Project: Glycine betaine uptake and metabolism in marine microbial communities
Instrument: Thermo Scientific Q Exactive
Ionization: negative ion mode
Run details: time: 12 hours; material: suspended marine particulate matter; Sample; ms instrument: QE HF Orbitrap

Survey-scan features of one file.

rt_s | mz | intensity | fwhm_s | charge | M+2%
963 | 160.0621 | 1.5e5 | 4 | - | -
963 | 61.0367 | 1.4e5 | 10 | - | -
964 | 171.0668 | 9.1e5 | 5 | - | -
964 | 189.0776 | 5.3e5 | 5 | - | -
964 | 187.0619 | 4.9e5 | 7 | - | -
964 | 173.0461 | 3.9e5 | 6 | - | -
964 | 190.0729 | 3.3e5 | 12 | - | -
964 | 201.0778 | 2.9e5 | 7 | - | -
964 | 174.0666 | 2.7e5 | 7 | - | -
964 | 135.0553 | 2.6e5 | 11 | - | -
964 | 210.0781 | 2.5e5 | 11 | - | -
964 | 118.9409 | 2.1e5 | 5 | - | -
964 | 225.0891 | 1.9e5 | 6 | - | -
965 | 140.9646 | 3.1e5 | 43 | - | -
968 | 76.9687 | 1.5e5 | 26 | - | -
968 | 123.9009 | 1.4e5 | 15 | - | -
969 | 66.0085 | 1.1e6 | 10 | - | -
969 | 82.0286 | 9.7e5 | 5 | - | -
969 | 107.0239 | 7.5e5 | 6 | - | -
969 | 82.0398 | 7.5e5 | 7 | - | -
969 | 108.0191 | 5.9e5 | 8 | - | -
969 | 138.0662 | 5.2e5 | 8 | - | -
969 | 152.0456 | 2.8e5 | 11 | - | -
969 | 164.0456 | 2.6e5 | 14 | - | -
969 | 139.0503 | 2.2e5 | 12 | - | -
969 | 123.0188 | 1.9e5 | 11 | - | -
970 | 163.0616 | 1.1e6 | 5 | - | -
970 | 148.0507 | 1.0e6 | 5 | - | -
970 | 121.0508 | 9.6e5 | 5 | - | -
970 | 122.0348 | 7.9e5 | 7 | - | -
970 | 95.0239 | 5.7e5 | 6 | - | -
970 | 189.0776 | 4.9e5 | 7 | - | -
970 | 177.0773 | 4.0e5 | 7 | - | -
970 | 198.0779 | 3.2e5 | 8 | - | -
971 | 175.0618 | 6.5e5 | 5 | - | -
971 | 149.0459 | 4.3e5 | 6 | - | -
971 | 227.8981 | 2.1e5 | 44 | - | -
971 | 184.0620 | 2.0e5 | 9 | - | -
971 | 108.0555 | 1.8e5 | 9 | - | -
971 | 304.9206 | 1.2e5 | 8 | - | -
